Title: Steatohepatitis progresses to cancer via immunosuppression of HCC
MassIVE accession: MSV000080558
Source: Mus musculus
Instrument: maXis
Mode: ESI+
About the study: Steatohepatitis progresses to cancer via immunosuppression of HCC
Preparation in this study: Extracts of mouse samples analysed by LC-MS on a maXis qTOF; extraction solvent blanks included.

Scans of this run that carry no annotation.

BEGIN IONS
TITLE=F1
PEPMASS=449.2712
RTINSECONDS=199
449.2760 319
318.1773 216
279.1698 219
265.1535 271
261.1588 235
233.1606 295
219.1108 232
191.1160 253
157.1320 300
144.1160 192
143.1175 248
120.0791 999
110.0698 240
86.0953 841
END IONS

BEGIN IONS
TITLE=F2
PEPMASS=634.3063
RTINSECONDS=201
634.3007 999
632.3448 486
631.8288 468
631.3839 572
631.3336 486
631.2889 486
362.1635 486
263.0982 756
243.1297 621
235.1022 905
215.1322 567
132.0971 617
120.0792 878
86.0942 788
END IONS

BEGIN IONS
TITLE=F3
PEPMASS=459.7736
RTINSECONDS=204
459.7750 317
457.3366 493
245.1841 504
231.1623 223
227.1720 220
215.1373 247
213.1557 265
207.1104 416
199.1770 302
187.1418 225
159.1135 184
129.1001 191
120.0801 535
86.0948 999
END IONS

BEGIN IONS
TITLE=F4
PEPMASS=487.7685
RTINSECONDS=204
487.7679 562
479.2618 299
478.7592 354
357.1889 114
356.2118 128
355.2350 119
318.1794 191
245.1841 125
243.1320 118
229.1160 405
201.1206 999
159.0901 515
147.1100 141
86.0971 218
END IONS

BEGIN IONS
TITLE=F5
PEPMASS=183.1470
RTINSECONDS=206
183.1453 931
161.0956 31
160.0451 77
159.9676 68
157.1373 96
156.1743 43
156.1358 999
141.9587 100
137.0955 49
112.9236 37
85.0656 43
END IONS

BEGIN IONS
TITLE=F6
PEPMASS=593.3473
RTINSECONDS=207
593.3434 999
591.8029 345
591.3361 573
590.3219 339
480.7667 351
480.2635 658
284.1895 254
201.1103 241
200.1395 270
199.1744 247
143.1167 280
136.0742 358
120.0793 882
86.0963 351
END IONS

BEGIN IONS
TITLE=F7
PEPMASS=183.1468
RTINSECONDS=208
183.1455 999
181.0469 74
177.9750 85
159.9675 65
157.1441 52
156.1361 688
148.0550 59
143.0537 92
142.9564 52
142.0340 85
141.9588 218
113.9622 115
106.0644 63
97.9674 153
END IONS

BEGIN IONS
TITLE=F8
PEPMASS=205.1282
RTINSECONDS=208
205.1284 999
202.7637 99
195.0273 86
188.0681 75
179.1235 68
178.1150 146
161.9997 73
159.0424 73
158.0151 60
150.0831 62
123.9626 57
115.9949 83
109.0175 91
98.9747 62
END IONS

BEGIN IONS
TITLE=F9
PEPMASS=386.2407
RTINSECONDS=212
386.2397 480
383.4401 173
320.7054 263
302.1634 180
302.1392 227
290.1891 177
271.1924 206
242.1861 209
229.1490 999
228.1314 451
200.1416 270
183.1465 191
129.1000 148
120.0801 526
END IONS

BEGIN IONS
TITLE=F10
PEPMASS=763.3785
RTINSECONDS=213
763.3846 999
761.3866 181
760.4092 206
760.3425 139
645.3773 107
474.1871 102
449.1776 130
263.0993 354
230.1134 125
187.1052 143
159.0883 132
136.0753 115
120.0782 377
86.0957 242
END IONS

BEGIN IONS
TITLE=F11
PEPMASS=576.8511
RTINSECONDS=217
576.8536 300
574.3622 377
383.2604 64
328.2261 137
247.1415 156
230.1562 75
229.1514 999
229.1142 69
219.1481 225
215.1374 220
159.0949 66
136.0726 64
120.0788 282
86.0962 185
END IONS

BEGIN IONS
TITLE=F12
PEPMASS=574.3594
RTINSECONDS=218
574.3654 357
572.3638 160
230.1564 200
229.1511 999
229.1105 113
219.1451 173
201.1281 97
197.1261 170
159.0877 115
136.0744 225
129.1016 99
121.0828 105
120.0787 272
86.0956 348
END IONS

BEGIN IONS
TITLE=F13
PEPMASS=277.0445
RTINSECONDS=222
277.0457 999
273.1405 130
266.1174 111
260.1332 108
258.1662 119
246.1845 212
198.0877 108
193.1510 108
185.1020 115
177.0799 126
156.0759 108
120.0794 108
113.9512 137
76.0257 126
END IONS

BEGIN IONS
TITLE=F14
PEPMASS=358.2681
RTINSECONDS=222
358.2660 185
259.1980 141
244.1567 139
229.0751 127
215.1519 110
200.1464 320
199.1426 999
173.1271 147
171.1398 320
161.1341 110
160.1290 647
158.0615 113
120.0815 136
86.0965 318
END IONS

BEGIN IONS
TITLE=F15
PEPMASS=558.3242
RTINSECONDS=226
556.2600 347
555.2957 364
548.8023 494
528.2751 353
388.2199 456
316.1616 320
302.1126 337
274.1200 309
244.1643 831
201.1189 309
136.0733 326
129.0968 326
120.0798 619
86.0943 999
END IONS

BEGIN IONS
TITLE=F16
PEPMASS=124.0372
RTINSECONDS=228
124.0380 999
113.9619 54
99.9464 48
END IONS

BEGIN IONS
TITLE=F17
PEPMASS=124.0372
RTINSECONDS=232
124.0374 999
121.0378 34
113.9635 42
113.9407 42
99.9458 38
END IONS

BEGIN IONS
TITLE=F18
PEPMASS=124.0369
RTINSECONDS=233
124.0367 999
116.9644 37
114.9718 47
99.9444 60
END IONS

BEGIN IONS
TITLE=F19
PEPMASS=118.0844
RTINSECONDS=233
118.0856 999
103.9495 112
END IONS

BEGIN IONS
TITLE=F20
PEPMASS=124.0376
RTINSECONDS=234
124.0382 999
113.9605 132
81.0693 56
78.0355 59
END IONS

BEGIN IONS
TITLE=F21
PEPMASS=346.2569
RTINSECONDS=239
346.2570 999
344.2014 182
341.1517 186
335.1353 142
332.8579 209
326.1741 158
310.6698 162
308.1329 170
277.0822 138
263.1826 154
210.0445 138
159.0874 213
147.0742 134
147.0297 142
END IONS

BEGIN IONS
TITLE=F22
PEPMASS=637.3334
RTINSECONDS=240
637.3257 999
635.3371 354
472.2331 210
359.1736 236
263.0961 225
217.1375 365
215.0994 258
212.0978 214
184.1073 217
175.1190 302
163.1226 217
157.1310 262
120.0816 487
86.0956 372
END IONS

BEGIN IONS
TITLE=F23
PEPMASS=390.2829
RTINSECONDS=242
390.2854 999
388.2403 94
388.2175 122
354.2563 120
353.2533 105
331.1137 147
309.1513 81
276.1816 158
213.1505 87
204.1509 115
193.0619 85
163.1106 120
155.1012 79
104.0696 222
END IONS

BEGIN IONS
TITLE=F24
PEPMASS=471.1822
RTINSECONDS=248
471.1815 999
469.1674 160
468.8526 136
468.3134 242
425.3163 133
397.6750 147
387.2154 140
380.1357 136
325.1400 160
267.2176 140
257.1832 280
157.1038 150
120.0785 344
115.0787 143
END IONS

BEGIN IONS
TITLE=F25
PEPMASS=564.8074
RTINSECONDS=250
564.8074 801
556.2958 169
506.2385 122
233.1673 327
229.1505 167
215.1363 322
175.1157 139
173.0908 118
152.1047 129
147.1102 183
129.1017 143
121.0813 221
120.0788 999
86.0981 167
END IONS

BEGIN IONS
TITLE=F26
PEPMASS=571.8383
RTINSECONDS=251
571.8418 999
570.2867 153
568.4150 157
526.5036 194
403.2299 126
229.1169 140
228.1763 104
227.1767 121
199.1777 172
175.1170 145
169.1297 150
120.0778 175
87.1004 121
86.0947 254
END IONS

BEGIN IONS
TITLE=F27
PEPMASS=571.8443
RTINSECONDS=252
571.8439 999
570.3340 202
569.7382 93
569.4001 101
552.1561 97
526.5123 96
230.1535 93
229.1535 349
227.1736 216
201.1214 134
199.1775 339
136.0760 107
120.0755 90
86.0954 149
END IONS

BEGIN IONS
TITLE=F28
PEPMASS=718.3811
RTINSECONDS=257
718.3807 999
715.3434 343
563.2836 196
514.2563 203
462.2429 168
302.0977 605
272.1643 346
201.1178 160
187.1059 302
187.0750 224
159.0790 267
129.0990 308
120.0794 498
87.0533 216
END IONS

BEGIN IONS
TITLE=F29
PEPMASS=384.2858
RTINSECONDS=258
384.2830 999
376.1787 178
372.4275 250
370.1877 235
368.1882 192
364.2734 240
336.0340 187
335.1138 221
332.6675 173
293.1770 202
253.1901 610
225.1937 480
212.1112 283
149.0567 173
END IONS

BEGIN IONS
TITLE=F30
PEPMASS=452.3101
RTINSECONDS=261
452.3114 999
450.2923 111
450.2285 35
406.3026 44
400.3935 32
389.6936 32
281.1175 35
278.1216 32
184.0709 50
156.0759 32
144.1036 55
138.0520 42
111.0739 39
110.0719 44
END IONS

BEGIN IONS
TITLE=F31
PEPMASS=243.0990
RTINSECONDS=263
243.0981 773
213.1711 99
213.0853 102
201.9518 124
175.1020 92
159.0136 118
133.0618 840
132.9670 95
124.0477 86
123.0436 999
116.9840 108
115.0500 146
107.0507 410
86.0933 89
END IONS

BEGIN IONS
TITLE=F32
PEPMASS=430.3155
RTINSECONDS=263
430.3126 554
428.3231 180
428.2466 315
428.1892 176
424.1949 222
297.2107 151
278.2145 147
265.1483 160
257.1453 168
233.0282 189
118.0844 999
117.0684 143
106.0524 210
85.0632 143
END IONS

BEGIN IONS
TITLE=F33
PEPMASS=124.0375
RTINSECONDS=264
124.0370 999
122.0207 84
113.9589 183
90.9436 30
78.0320 69
END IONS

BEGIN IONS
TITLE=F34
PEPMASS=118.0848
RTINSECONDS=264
118.0848 999
107.8248 104
END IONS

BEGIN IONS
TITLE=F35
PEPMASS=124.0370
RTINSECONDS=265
124.0363 999
113.9635 36
109.0277 46
106.8588 55
97.0483 41
END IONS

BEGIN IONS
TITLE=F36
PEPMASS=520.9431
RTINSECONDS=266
515.7481 261
511.7971 168
501.3210 165
499.1966 160
442.7251 206
442.2032 285
432.2519 244
324.1281 195
319.1676 337
232.1348 145
209.1015 157
120.0788 999
114.0661 151
86.0969 801
END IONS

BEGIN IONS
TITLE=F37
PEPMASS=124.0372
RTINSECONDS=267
124.0376 999
100.0325 55
84.9586 38
END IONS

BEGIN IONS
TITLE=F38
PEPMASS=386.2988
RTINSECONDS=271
384.1926 158
382.2353 153
378.1071 185
371.2490 239
343.0720 166
338.2042 162
306.0956 162
227.1697 999
199.1770 180
161.1369 211
160.1320 742
153.1254 149
108.9237 171
86.0953 630
END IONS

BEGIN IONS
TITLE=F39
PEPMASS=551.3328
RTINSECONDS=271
551.3312 999
549.3928 381
549.2995 585
548.2773 349
543.3898 370
508.2918 279
430.3028 429
248.2024 290
175.1172 285
171.1106 295
159.0726 414
131.0838 435
120.0807 285
86.0955 526
END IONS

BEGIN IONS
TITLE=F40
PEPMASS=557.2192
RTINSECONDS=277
557.2194 999
555.2494 48
554.3166 11
554.2444 150
554.1851 14
537.2346 16
536.2278 27
519.2212 12
518.2289 11
500.2135 13
385.1493 26
367.1329 15
299.1072 22
86.0968 15
END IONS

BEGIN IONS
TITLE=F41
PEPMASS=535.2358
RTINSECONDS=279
533.5128 102
533.3229 87
533.2476 93
532.3058 146
532.2339 140
510.2766 95
277.1263 91
259.1219 162
244.0720 127
173.0786 704
159.0941 115
129.1016 158
87.0436 999
86.0944 258
END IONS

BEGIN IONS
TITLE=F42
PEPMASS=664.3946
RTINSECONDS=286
664.3966 999
662.3809 181
661.3540 136
579.3360 136
407.2768 138
389.2707 127
284.1920 138
260.1888 155
259.0933 392
229.1151 225
201.1270 122
173.1273 145
171.1101 312
129.1003 129
END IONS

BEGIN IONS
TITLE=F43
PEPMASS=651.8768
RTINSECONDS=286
651.8809 760
649.3333 146
649.0637 144
463.2147 227
316.1555 201
235.1043 276
201.1198 236
173.1277 999
169.0943 146
147.1105 191
136.0759 270
130.0841 162
120.0792 183
86.0952 181
END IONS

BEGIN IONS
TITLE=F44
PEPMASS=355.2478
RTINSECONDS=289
353.2326 644
305.1223 999
299.2007 361
270.1180 421
261.1830 403
249.1846 301
247.1656 337
227.1803 301
214.1629 500
199.1421 349
185.1363 349
145.0963 307
131.0822 415
119.0844 331
END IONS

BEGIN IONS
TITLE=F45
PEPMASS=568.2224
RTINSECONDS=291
547.2098 75
546.2122 215
545.2077 999
529.2007 87
528.1964 120
527.1956 776
509.1851 87
447.2378 214
430.2305 96
429.2304 502
412.2247 143
411.2191 466
394.2129 94
393.2095 305
END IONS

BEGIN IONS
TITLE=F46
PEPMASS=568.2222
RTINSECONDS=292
566.3727 126
546.2114 300
545.2075 999
528.2011 253
527.1959 698
509.1841 164
487.2965 113
447.2366 298
429.2284 335
412.2208 145
411.2157 616
393.2052 322
136.0754 105
129.1020 95
END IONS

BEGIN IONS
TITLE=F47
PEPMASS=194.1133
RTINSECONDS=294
194.1151 999
185.1003 86
183.0151 103
179.9921 72
154.0134 103
146.9965 65
135.0395 65
130.9977 96
120.0788 90
109.0964 96
END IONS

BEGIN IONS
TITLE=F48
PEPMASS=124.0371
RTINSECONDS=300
124.0373 999
88.0232 37
81.0705 37
79.0543 34
END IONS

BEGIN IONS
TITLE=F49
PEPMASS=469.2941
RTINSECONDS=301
465.2500 911
458.2893 503
457.7854 920
448.7811 270
448.2443 275
447.2396 999
446.2776 372
429.2304 722
428.2690 377
419.7635 448
419.2612 606
411.2183 346
410.2548 538
355.2630 692
END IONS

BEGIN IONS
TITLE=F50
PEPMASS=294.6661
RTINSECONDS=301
273.1420 282
253.1246 222
244.1140 212
232.1152 293
223.1016 999
214.0963 545
205.0937 358
159.1131 267
154.9871 252
145.0969 379
131.9731 202
131.0968 242
113.9626 429
81.0689 237
END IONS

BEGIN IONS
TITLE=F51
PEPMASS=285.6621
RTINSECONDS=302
283.1572 195
274.1512 278
272.1528 375
263.1485 277
260.1437 534
254.1414 205
251.1374 366
242.1320 440
233.1277 636
224.1229 999
215.1178 449
206.1145 313
159.1147 121
81.0702 186
END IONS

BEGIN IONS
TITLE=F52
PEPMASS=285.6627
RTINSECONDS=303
283.1545 224
274.1551 410
272.1514 259
263.1498 248
260.1422 339
251.1391 423
242.1302 244
233.1303 611
224.1243 999
215.1202 939
206.1123 514
191.0968 171
189.0854 182
171.0293 126
END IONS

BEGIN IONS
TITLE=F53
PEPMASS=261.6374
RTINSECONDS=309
253.1364 130
251.1352 55
250.1295 295
250.0867 82
242.1341 49
241.1247 999
240.1177 124
232.1216 443
223.1170 607
214.1107 304
181.0527 63
180.0816 58
164.0787 56
120.0848 47
END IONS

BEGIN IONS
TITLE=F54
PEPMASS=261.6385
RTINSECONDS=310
259.1358 139
258.0645 75
250.1246 238
249.1194 73
243.1365 85
241.1256 999
240.1191 93
232.1181 669
231.0991 72
223.1152 816
222.1164 95
214.1114 128
147.1147 81
130.0775 77
END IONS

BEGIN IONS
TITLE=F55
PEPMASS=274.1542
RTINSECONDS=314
272.1513 716
263.1449 528
260.1432 192
259.1699 259
257.2567 192
255.1498 351
250.1321 370
242.1313 351
236.1307 250
233.1313 999
227.1253 399
225.1227 355
224.1202 514
170.0794 221
END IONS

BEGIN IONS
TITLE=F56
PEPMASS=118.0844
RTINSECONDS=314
118.0839 999
84.0801 75
END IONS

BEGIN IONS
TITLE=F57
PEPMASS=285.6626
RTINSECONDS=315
274.1551 166
272.1502 240
263.1464 372
260.1429 125
251.1392 105
245.1384 106
242.1315 219
233.1269 847
224.1228 999
215.1170 638
206.1137 307
200.1106 96
197.1108 105
196.0902 136
END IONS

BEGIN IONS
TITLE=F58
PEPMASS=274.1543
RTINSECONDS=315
272.1536 258
263.1455 161
260.1430 390
251.1398 220
235.1151 271
233.1301 525
224.1201 999
215.1185 279
205.8022 157
195.1302 207
168.1793 157
131.0831 199
116.0284 203
95.0848 186
END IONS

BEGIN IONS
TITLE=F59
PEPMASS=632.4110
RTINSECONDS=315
632.4120 999
466.2526 50
465.2509 72
448.2485 72
447.2401 211
430.2288 59
429.2302 166
411.2152 145
401.2587 35
373.2735 42
356.2675 52
355.2561 130
337.2566 38
159.1150 49
END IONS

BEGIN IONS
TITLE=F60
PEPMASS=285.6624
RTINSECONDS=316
274.1533 96
272.1526 322
263.1491 381
260.1425 249
254.1416 395
251.1396 112
242.1352 294
233.1268 785
224.1208 999
215.1201 633
206.1136 264
200.1124 92
196.0934 105
161.1302 119
END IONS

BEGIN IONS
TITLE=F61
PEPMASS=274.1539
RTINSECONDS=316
263.1474 999
254.1437 666
233.1261 504
224.1246 596
221.0540 424
215.1268 596
206.1113 676
164.0744 474
154.9853 717
145.0615 383
121.0981 494
119.0908 444
109.1004 525
91.0557 636
END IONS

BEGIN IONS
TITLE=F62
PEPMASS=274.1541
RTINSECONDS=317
272.1558 999
269.8412 672
251.0382 568
250.0426 655
234.8080 568
233.1140 586
232.1016 620
224.1261 982
206.1098 999
183.1012 740
159.1178 637
139.0741 689
109.0615 620
97.1000 672
END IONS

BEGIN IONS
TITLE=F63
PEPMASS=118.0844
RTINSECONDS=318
118.0864 999
115.0531 50
100.0813 58
END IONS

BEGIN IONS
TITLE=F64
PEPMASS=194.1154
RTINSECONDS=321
194.1144 999
184.0671 71
181.1297 96
175.9679 62
171.0064 80
169.9881 53
169.0152 56
167.0234 59
152.0901 80
148.9748 77
136.0483 80
135.0458 96
120.0794 80
END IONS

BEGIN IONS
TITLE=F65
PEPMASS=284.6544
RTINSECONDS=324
273.1119 110
271.1471 408
262.1403 439
261.8668 146
253.1360 177
251.1219 122
251.1007 177
241.1259 244
232.1197 524
223.1139 999
214.1112 378
195.1106 110
186.0752 107
180.0769 104
END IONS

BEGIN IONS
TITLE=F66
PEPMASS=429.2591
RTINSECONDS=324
429.2576 999
427.2969 76
427.2389 108
419.2073 67
414.3536 67
413.2961 125
411.2820 84
391.2074 132
345.2749 67
279.2375 76
259.1266 63
226.0677 69
221.1627 73
84.0790 65
END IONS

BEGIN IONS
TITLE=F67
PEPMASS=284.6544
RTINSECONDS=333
271.1423 380
262.1419 138
253.1375 284
250.1329 155
241.1217 527
238.1073 188
232.1199 493
224.1218 263
223.1136 999
205.1056 305
188.0907 171
175.1438 138
175.0943 150
161.1281 150
END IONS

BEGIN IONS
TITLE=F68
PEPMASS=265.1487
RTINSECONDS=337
263.1482 54
254.1420 145
245.1385 189
242.1327 999
233.1291 778
225.1239 52
224.1223 638
215.1149 263
215.0790 64
206.1107 126
185.0489 53
177.0844 65
147.1168 52
81.0722 75
END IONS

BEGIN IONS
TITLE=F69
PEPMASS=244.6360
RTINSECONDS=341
242.1333 999
242.1036 230
235.1058 122
233.1235 507
224.1231 518
218.1382 155
215.1191 158
206.0922 140
205.0507 165
188.0886 147
182.0738 122
176.0783 115
159.0161 119
130.0858 129
END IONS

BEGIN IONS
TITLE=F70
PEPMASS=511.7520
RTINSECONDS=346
501.2496 144
500.7474 561
500.2445 999
491.7483 139
491.2422 95
482.0808 66
481.0891 268
425.0903 79
279.0376 156
271.0533 81
261.0215 79
135.1159 66
119.0853 88
109.0990 78
END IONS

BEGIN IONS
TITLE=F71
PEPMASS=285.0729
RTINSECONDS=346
285.0712 999
269.0355 38
263.0373 38
252.0344 56
247.2320 71
244.9898 58
243.0600 43
242.0563 201
222.9552 58
214.0586 71
213.0537 147
197.0473 64
119.0150 58
99.0788 46
END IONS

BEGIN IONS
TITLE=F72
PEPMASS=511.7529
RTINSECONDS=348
509.2755 94
501.7577 100
501.2532 252
500.7452 562
500.2480 999
491.7515 104
491.2423 196
481.0793 129
425.0894 98
389.2034 72
335.0216 73
293.0109 78
279.0384 73
233.1882 75
END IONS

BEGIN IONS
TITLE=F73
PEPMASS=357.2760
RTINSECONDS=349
357.2708 999
355.2276 235
355.1899 209
347.1712 182
308.1715 330
247.1623 243
221.1458 204
189.1612 304
175.1062 221
147.1173 156
137.0482 182
131.0822 169
101.0567 269
95.0844 269
END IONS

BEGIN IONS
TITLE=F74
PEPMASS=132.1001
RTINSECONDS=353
132.1008 999
113.9665 83
93.0208 122
87.9945 126
86.0947 712
END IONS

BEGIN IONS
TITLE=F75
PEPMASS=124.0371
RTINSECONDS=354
124.0372 999
119.0263 55
END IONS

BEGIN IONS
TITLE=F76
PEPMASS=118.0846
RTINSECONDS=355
118.0841 999
98.9737 66
98.0114 81
END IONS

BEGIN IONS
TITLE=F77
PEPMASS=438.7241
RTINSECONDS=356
428.2204 97
427.7162 437
427.2149 999
421.3456 100
336.0304 76
335.0251 325
283.2480 65
279.0389 144
261.0265 77
215.1807 103
205.1945 79
201.0047 126
123.1131 79
121.1014 103
END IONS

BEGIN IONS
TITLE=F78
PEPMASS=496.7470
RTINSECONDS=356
487.2293 93
486.2415 182
485.7360 359
485.6784 74
485.2397 999
476.7352 132
476.2429 218
457.3792 87
451.0715 147
442.3347 76
303.0414 89
203.1770 72
161.1305 110
149.0957 74
END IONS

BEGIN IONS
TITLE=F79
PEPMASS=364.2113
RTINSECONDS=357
353.7069 157
353.2018 139
352.7072 999
348.2818 116
344.1995 132
343.7004 166
341.1962 106
332.1921 244
237.1234 77
201.1597 103
175.1449 75
159.1135 108
153.0687 72
146.0412 89
END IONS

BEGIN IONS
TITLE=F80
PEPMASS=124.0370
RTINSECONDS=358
124.0375 999
117.9538 21
END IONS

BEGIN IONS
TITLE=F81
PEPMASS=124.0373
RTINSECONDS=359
124.0381 999
115.9475 61
113.9658 46
99.9506 25
80.0508 33
END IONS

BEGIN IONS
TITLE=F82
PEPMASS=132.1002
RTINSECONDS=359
132.0992 760
113.9590 101
88.9968 87
87.0554 48
86.0960 999
END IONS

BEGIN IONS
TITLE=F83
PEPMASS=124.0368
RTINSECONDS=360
124.0388 999
113.9640 28
112.0248 43
97.0812 41
96.0390 21
84.9591 65
80.0462 28
END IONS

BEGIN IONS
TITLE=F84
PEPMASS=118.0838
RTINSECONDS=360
118.1212 67
118.0855 999
117.9398 82
117.0685 135
117.0231 103
END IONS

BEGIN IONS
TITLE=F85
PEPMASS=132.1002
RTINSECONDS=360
132.1004 870
90.9021 69
86.0961 999
END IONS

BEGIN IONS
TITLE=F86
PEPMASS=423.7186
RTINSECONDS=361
421.2581 137
413.2080 153
412.7079 229
412.2102 999
411.6835 144
323.0376 293
305.0157 535
269.1910 110
253.1936 113
249.0324 186
231.0197 281
199.1525 110
152.9910 144
123.0425 107
END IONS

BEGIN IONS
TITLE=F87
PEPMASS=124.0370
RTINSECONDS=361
124.0373 999
90.9405 43
80.0451 90
END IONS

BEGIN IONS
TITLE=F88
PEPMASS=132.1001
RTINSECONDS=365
132.1007 999
122.0111 54
113.9579 52
109.0287 37
86.0950 560
END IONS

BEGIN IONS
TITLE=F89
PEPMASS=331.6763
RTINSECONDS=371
321.1730 351
320.6674 387
320.1693 999
318.1703 261
309.1656 321
308.6633 346
279.2333 181
279.1407 341
270.1349 216
232.1534 201
207.0182 176
196.1269 241
189.1085 251
115.9847 176
END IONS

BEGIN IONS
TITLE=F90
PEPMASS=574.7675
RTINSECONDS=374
572.6319 59
564.2608 181
563.7626 518
563.2613 999
554.7550 63
554.2646 60
481.0898 287
425.0977 139
279.0396 54
261.0230 73
252.0091 40
215.1703 49
203.1750 55
127.0345 39
END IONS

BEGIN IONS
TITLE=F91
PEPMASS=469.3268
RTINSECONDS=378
469.3318 999
467.2645 125
435.2498 193
405.2170 150
320.1045 132
302.1787 125
221.1480 210
185.1658 125
184.0751 246
155.1008 128
149.0633 121
147.1179 182
119.0854 175
83.0837 121
END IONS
